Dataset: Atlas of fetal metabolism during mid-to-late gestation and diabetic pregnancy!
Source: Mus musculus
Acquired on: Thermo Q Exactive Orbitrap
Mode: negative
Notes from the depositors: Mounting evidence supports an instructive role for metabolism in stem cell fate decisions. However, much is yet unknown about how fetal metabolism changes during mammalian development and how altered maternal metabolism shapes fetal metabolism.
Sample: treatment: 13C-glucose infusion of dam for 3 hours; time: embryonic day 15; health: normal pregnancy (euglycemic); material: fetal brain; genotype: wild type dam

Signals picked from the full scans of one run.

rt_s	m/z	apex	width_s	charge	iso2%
674	386.0322	2.3e4	17	-	-
674	161.0075	2.3e4	25	-	-
674	328.0571	2.2e4	110	-	-
674	432.1240	2.2e4	14	-	-
674	251.0401	2.2e4	28	-	-
678	182.8989	6.6e4	48	-	-
678	136.9480	2.9e4	127	-	-
678	247.9625	2.8e4	17	-	-
678	184.9517	2.4e4	42	-	-
678	200.9405	1.3e4	100	-	-
681	240.8697	2.4e5	31	-	-
681	238.8690	1.6e5	28	-	-
681	237.8700	1.4e5	31	-	-
681	234.8710	1.4e5	31	-	-
681	239.8703	9.1e4	31	-	-
681	242.8718	8.8e4	31	-	-
681	236.8693	8.7e4	31	-	-
681	158.9425	8.3e4	96	-	-
681	162.8918	4.8e4	31	-	-
681	136.9606	4.7e4	130	-	-
681	318.8469	3.9e4	28	-	-
681	160.8911	3.4e4	31	-	-
681	315.8471	3.2e4	28	-	-
681	316.8462	3.2e4	28	-	-
681	192.9181	3.2e4	96	-	-
681	159.8924	3.1e4	31	-	-
681	152.9255	2.9e4	111	-	-
681	312.8481	2.4e4	28	-	-
681	182.9759	2.3e4	114	-	-
681	164.8939	2.2e4	31	-	-
681	208.9335	1.9e4	72	-	-
681	158.8916	1.7e4	31	-	-
681	320.9769	1.6e4	18	-	-
685	302.0507	4.3e4	21	-	-
685	411.0882	3.3e4	55	-	-
685	156.8934	2.9e4	35	-	-
685	286.0121	2.8e4	93	-	-
685	161.8925	2.1e4	28	-	-
685	264.9074	2.1e4	90	-	-
685	314.8465	2.0e4	21	-	-
685	317.8471	2.0e4	24	-	-
685	182.9981	1.9e4	73	-	-
685	320.8495	1.6e4	25	-	-
685	158.9745	1.5e4	76	-	-
688	235.9524	6.7e4	55	-	-
688	404.1295	2.1e4	17	-	-
692	579.0246	1.9e5	21	1	17
692	182.9351	8.6e4	28	-	-
692	182.9558	8.5e4	31	-	-
692	182.9870	7.1e4	17	-	-
692	360.9694	4.2e4	62	-	-
692	168.9895	4.2e4	24	-	-
692	601.0074	2.7e4	21	-	-
692	218.0295	2.1e4	17	-	-
692	585.0448	2.0e4	14	-	-
692	289.0088	1.5e4	14	-	-
692	313.9298	1.5e4	66	-	-
692	297.1518	1.4e4	114	-	-
695	173.0077	2.1e5	21	-	-
695	497.0634	5.6e4	17	-	-
695	582.0341	2.1e4	21	-	-
695	187.1189	2.0e4	28	-	-
695	310.9010	1.7e4	73	-	-
695	113.0228	1.5e4	496	-	-
695	273.8900	1.4e4	42	-	-
702	521.9811	2.0e5	31	1	5
702	159.1123	1.3e5	27	-	-
702	543.9489	1.2e5	34	1	15
702	271.4719	6.1e4	31	-	-
702	279.0716	3.3e4	24	-	-
702	199.1048	2.6e4	24	-	-
702	301.0535	1.6e4	20	-	-
702	565.9307	1.6e4	35	-	-
705	184.9880	3.2e4	24	-	-
705	243.0952	2.0e4	20	-	-
705	333.0779	2.0e4	24	-	-
705	194.8947	1.6e4	20	-	-
705	265.0774	1.5e4	17	-	-
705	305.0691	1.3e4	20	-	-
709	116.9407	3.0e4	20	-	-
709	314.8851	2.5e4	72	-	-
709	194.9340	2.3e4	41	-	-
709	116.9131	2.2e4	38	-	-
709	196.8938	2.1e4	51	-	-
712	196.9020	1.1e5	44	-	-
712	350.8591	5.1e4	41	-	-
712	99.9241	2.5e4	54	-	-
712	116.8931	2.4e4	44	-	-
712	270.8875	1.9e4	41	-	-
712	194.8313	1.9e4	41	-	-
712	176.8940	1.8e4	41	-	-
716	114.9325	1.2e5	44	-	-
716	206.0454	7.1e4	100	-	-
716	140.9766	7.0e4	90	-	-
716	143.9140	6.7e4	51	-	-
716	222.9139	5.5e4	73	-	-
716	180.9567	4.8e4	69	-	-
716	176.9407	3.6e4	90	-	-
716	116.9124	2.8e4	17	-	-
716	312.0102	2.6e4	62	-	-
716	290.0282	2.5e4	86	-	-
716	244.9047	2.3e4	73	-	-
716	156.9195	2.0e4	38	-	-
716	236.9203	1.9e4	90	-	-
716	116.9226	1.9e4	34	-	-
716	216.8525	1.7e4	38	-	-
716	485.1967	1.7e4	21	-	-
716	174.9163	1.6e4	97	-	-
716	291.8927	1.5e4	38	-	-
716	214.9383	1.4e4	93	-	-
716	307.9940	1.4e4	90	-	-
719	184.9665	9.7e4	113	-	-
719	156.9416	9.6e4	90	-	-
719	273.8822	8.0e4	44	-	-
719	224.9145	5.5e4	90	-	-
719	183.0301	5.1e4	44	-	-
719	204.9119	5.1e4	83	-	-
719	166.9559	4.6e4	103	-	-
719	138.9399	3.5e4	100	-	-
719	254.9181	3.1e4	72	-	-
719	268.0702	1.8e4	83	-	-
719	240.8887	1.6e4	83	-	-
723	323.1446	1.2e5	28	1	-
723	140.9640	8.1e4	86	1	18
723	118.9253	7.0e4	44	-	-
723	298.9123	4.3e4	72	-	-
723	182.9300	3.8e4	41	-	-
723	246.9288	3.1e4	62	-	-
723	134.9715	2.8e4	93	-	-
723	345.1266	2.6e4	24	-	-
723	351.8588	1.4e4	38	-	-
726	192.9100	1.3e5	44	-	-
726	228.9307	6.2e4	73	-	-
726	220.9350	3.3e4	86	-	-
726	116.9410	2.7e4	21	-	-
726	194.9387	2.5e4	69	-	-
726	320.8943	2.0e4	73	-	-
726	294.9028	2.0e4	69	-	-
726	272.0178	2.0e4	73	-	-
726	194.9508	1.7e4	62	-	-
726	258.8907	1.5e4	83	-	-
726	171.9587	1.4e4	86	-	-
726	162.9591	1.4e4	59	-	-
726	310.8764	1.3e4	55	-	-
729	122.9660	1.6e5	100	-	-
729	188.9380	1.1e5	86	-	-
729	250.0356	6.1e4	100	-	-
729	290.8928	6.0e4	44	-	-
729	206.9485	4.5e4	90	-	-
729	276.9308	3.8e4	86	-	-
729	274.8797	3.3e4	41	-	-
729	368.8695	2.0e4	38	-	-
729	184.8946	2.0e4	28	-	-
729	116.8942	1.8e4	28	-	-
729	116.9230	1.8e4	34	-	-
729	94.9550	1.4e4	28	-	-
729	154.9582	1.3e4	58	-	-
733	154.9458	1.1e5	79	-	-
733	232.9235	8.5e4	72	-	-
733	173.9561	8.1e4	76	-	-
733	198.9529	5.6e4	106	-	-
733	174.9533	5.3e4	76	-	-
733	258.9200	4.5e4	93	-	-
733	138.9089	2.2e4	38	-	-
733	116.9607	1.9e4	35	-	-
736	313.1845	1.4e5	17	-	-
736	291.0541	5.2e4	23	-	-
736	251.0613	4.6e4	17	-	-
736	287.0380	4.5e4	13	-	-
736	285.0371	4.3e4	13	-	-
736	241.0850	4.2e4	13	-	-
736	243.0801	3.5e4	17	-	-
736	343.0620	2.6e4	72	-	-
736	336.8971	2.6e4	93	-	-
736	269.0600	2.4e4	27	-	-
736	265.0443	1.9e4	30	-	-
736	233.1018	1.8e4	442	-	-
736	184.9362	1.7e4	96	-	-
736	237.0904	1.6e4	374	-	-
740	185.0892	1.8e5	20	-	-
740	265.0561	1.5e5	17	-	-
740	170.9954	1.3e5	96	-	-
740	203.0873	9.8e4	20	-	-
740	115.9191	9.7e4	16	-	-
740	245.0224	8.1e4	10	-	-
740	229.0793	7.9e4	20	-	-
740	219.0651	6.8e4	20	-	-
740	406.9007	4.9e4	69	-	-
740	269.0721	4.2e4	17	-	-
740	331.1827	3.6e4	16	-	-
740	238.1074	3.3e4	369	-	-
740	483.9839	3.0e4	33	-	-
740	334.1409	2.5e4	27	-	-
740	170.0999	2.4e4	58	-	-
740	316.8889	2.3e4	74	-	-
740	293.1750	2.1e4	512	-	-
740	156.0651	2.0e4	341	-	-
740	381.2015	2.0e4	86	-	-
740	209.0078	1.7e4	14	-	-
740	226.1074	1.5e4	38	-	-
743	440.0194	1.4e5	33	-	-
743	462.0027	7.3e4	33	-	-
743	510.1303	5.7e4	33	-	-
743	553.1306	5.4e4	30	-	-
743	526.0933	4.4e4	13	-	-
743	461.9873	3.8e4	30	-	-
743	223.0868	3.5e4	36	-	-
743	532.1133	2.7e4	30	-	-
743	575.1117	2.4e4	33	-	-
743	196.0353	2.0e4	23	-	-
743	351.1818	1.9e4	27	-	-
747	319.9052	1.6e5	20	1	-
747	94.9914	1.5e5	93	-	-
747	531.1479	9.8e4	27	1	-
747	423.0375	8.3e4	23	-	-
747	488.1351	7.8e4	23	1	-
747	319.9804	7.8e4	20	-	-
747	490.1230	7.1e4	20	-	-
747	301.9085	3.6e4	20	-	-
747	512.1052	2.6e4	20	-	-
747	86.0224	2.4e4	27	-	-
747	110.0193	1.8e4	17	-	-
747	73.6793	1.7e4	13	-	-
747	511.1183	1.7e4	27	-	-
747	172.0964	1.6e4	99	-	-
747	103.0133	1.4e4	492	-	-
747	226.9527	1.4e4	472	-	-
749	137.5310	2.1e5	17	-	-
749	685.0947	1.9e5	23	1	9
749	324.0744	1.8e5	20	1	15
749	172.0600	1.7e5	20	-	-
749	194.0284	1.7e5	30	-	-
749	502.0112	1.5e5	23	1	-
749	80.0154	1.4e5	20	-	-
749	284.0400	1.2e5	20	-	-
749	984.1793	1.1e5	17	-	-
749	196.0600	1.1e5	20	-	-
749	679.0810	1.1e5	20	1	-
749	173.0076	8.9e4	20	-	-
749	150.5206	8.8e4	17	-	-
749	71.2377	8.4e4	17	-	-
749	380.0274	7.7e4	20	-	-
749	701.0612	5.8e4	27	1	-
749	195.0320	5.7e4	30	-	-
749	398.0374	5.6e4	17	-	-
749	346.0573	4.3e4	23	-	-
749	665.0886	3.9e4	17	-	-
749	107.5205	3.9e4	13	-	-
749	306.0637	3.9e4	13	-	-
749	129.0274	3.7e4	17	-	-
749	213.0629	3.4e4	17	-	-
749	687.0704	2.6e4	20	-	-
749	71.2366	2.4e4	17	-	-
749	75.5127	2.4e4	17	-	-
749	328.0464	2.4e4	20	-	-
749	441.9678	1.9e4	27	-	-
749	80.2663	1.7e4	13	-	-
749	122.0232	1.4e4	218	-	-
749	236.1725	1.4e4	197	-	-
749	99.0071	1.4e4	68	-	-
749	260.1282	1.3e4	335	-	-
753	358.0170	1.1e5	33	1	-
753	320.1389	7.7e4	20	-	-
753	358.0076	7.3e4	27	-	-
753	320.0243	6.7e4	27	-	-
753	761.0885	4.6e4	20	-	-
753	504.1129	4.4e4	23	-	-
753	362.0294	4.2e4	23	-	-
753	852.2162	3.7e4	20	-	-
753	159.5044	2.8e4	20	-	-
753	362.0171	2.7e4	13	-	-
753	100.0387	2.6e4	33	-	-
753	783.0676	2.5e4	20	-	-
753	874.1979	2.4e4	20	-	-
753	241.2162	2.1e4	139	-	-
753	441.0224	2.0e4	27	-	-
753	129.5154	2.0e4	13	-	-
753	170.0808	1.9e4	505	-	-
753	441.9819	1.7e4	13	-	-
753	172.0235	1.4e4	30	-	-
753	201.0866	1.3e4	27	-	-
756	182.9872	9.8e4	44	-	-
756	320.1291	9.5e4	23	-	-
756	342.0310	9.4e4	30	1	-
756	320.1034	6.9e4	16	-	-
756	301.9927	6.1e4	20	-	-
756	707.0744	5.9e4	27	-	-
756	440.0063	5.6e4	33	-	-
756	364.0124	5.3e4	26	1	-
756	723.0427	3.5e4	23	-	-
756	321.0007	3.2e4	20	-	-
756	501.0151	3.2e4	23	-	-
756	535.9930	2.9e4	30	-	-
756	157.0490	2.9e4	561	-	-
756	184.9512	2.9e4	167	-	-
756	182.9813	2.6e4	37	-	-
756	182.9406	1.8e4	58	-	-
756	302.1129	1.8e4	13	-	-
756	478.0034	1.7e4	20	-	-
756	579.9881	1.7e4	20	-	-
756	360.0416	1.4e4	23	-	-
756	131.0698	1.3e4	395	-	-
756	896.1779	1.3e4	16	-	-
756	201.0755	1.3e4	254	-	-
760	364.0247	2.6e5	33	1	-
760	182.9362	1.1e5	63	-	-
760	182.9545	8.8e4	81	-	-
760	306.1656	5.5e4	26	-	-
760	184.9326	3.9e4	88	-	-
760	379.9995	3.9e4	33	-	-
760	182.9459	2.8e4	58	-	-
760	446.0162	2.6e4	27	-	-
760	523.9927	2.3e4	27	-	-
760	94.9688	2.1e4	37	-	-
760	729.0534	2.0e4	23	-	-
760	557.9754	2.0e4	20	-	-
760	457.0185	1.7e4	13	-	-
760	401.9809	1.5e4	23	-	-
760	385.9941	1.4e4	30	-	-
763	386.0067	6.0e4	23	-	-
763	140.0701	2.7e4	133	-	-
763	379.9891	2.3e4	13	-	-
763	254.9807	1.7e4	17	-	-
763	188.0916	1.5e4	364	-	-
766	272.8822	2.1e5	23	-	-
766	195.9044	2.0e5	50	1	-
766	192.9100	7.2e4	30	-	-
766	196.9018	5.3e4	54	-	-
766	273.8822	4.4e4	23	-	-
766	494.1720	4.3e4	17	-	-
766	336.8971	3.8e4	106	-	-
766	350.8590	2.7e4	17	-	-
766	274.8799	1.7e4	37	-	-
766	132.0287	1.4e4	305	-	-
769	516.1551	4.0e4	13	-	-
769	112.9357	3.5e4	20	-	-
769	290.8928	3.4e4	27	-	-
769	182.9783	2.0e4	23	-	-
769	241.0851	1.5e4	17	-	-
773	319.0621	1.3e5	20	-	-
773	381.2017	2.0e4	325	-	-
773	138.9860	1.5e4	265	-	-
773	363.1726	1.3e4	13	-	-
776	341.1903	4.5e4	20	-	-
776	154.0606	4.2e4	50	-	-
776	173.1092	1.7e4	27	-	-
776	373.0643	1.4e4	27	-	-
780	369.1963	1.9e5	20	1	-
780	154.9458	1.4e5	211	-	-
780	235.0777	1.3e5	27	1	-
780	347.2146	1.2e5	20	1	-
780	293.0622	9.1e4	27	-	-
780	183.0281	8.5e4	70	-	-
780	279.0676	8.2e4	30	-	-
780	182.9559	8.0e4	65	-	-
780	271.0804	7.4e4	30	-	-
780	174.9533	7.2e4	201	-	-
780	301.0495	7.2e4	30	-	-
780	257.0857	6.7e4	27	-	-
780	384.1907	6.7e4	27	-	-
780	178.0583	6.2e4	27	-	-
780	174.1005	6.2e4	27	-	-
780	229.0607	6.1e4	27	-	-
780	213.0830	6.0e4	27	-	-
780	391.1784	5.1e4	20	-	-
780	253.0756	4.7e4	27	-	-
780	295.0324	4.1e4	30	-	-
780	315.0438	3.7e4	27	-	-
780	211.0588	3.6e4	27	-	-
780	362.1464	3.6e4	30	-	-
780	343.0619	3.2e4	61	-	-
780	521.3253	3.1e4	13	-	-
780	156.0763	2.7e4	27	-	-
780	319.0476	2.5e4	30	-	-
780	475.1612	2.0e4	17	-	-
780	407.0472	1.9e4	27	-	-
780	445.1912	1.8e4	17	-	-
780	467.1734	1.8e4	17	-	-
780	391.1657	1.8e4	13	-	-
780	337.0260	1.8e4	20	-	-
780	489.1554	1.5e4	17	-	-
783	232.9235	1.3e5	166	-	-
783	173.9561	1.2e5	201	-	-
783	173.0784	3.8e4	24	-	-
783	233.9231	2.7e4	79	-	-
783	173.1259	2.5e4	20	-	-
783	335.0249	2.2e4	30	-	-
783	251.0931	1.9e4	27	-	-
783	251.0518	1.9e4	27	-	-
783	95.0036	1.8e4	101	-	-
783	295.0413	1.7e4	30	-	-
783	485.0239	1.7e4	27	-	-
783	341.0418	1.6e4	27	-	-
783	155.9454	1.6e4	180	-	-
783	317.0230	1.4e4	34	-	-
786	94.9691	2.1e4	17	-	-
790	182.9548	7.8e4	172	-	-
790	317.8726	2.0e4	23	-	-
793	124.0058	4.0e4	163	-	-
793	308.0564	2.7e4	207	-	-
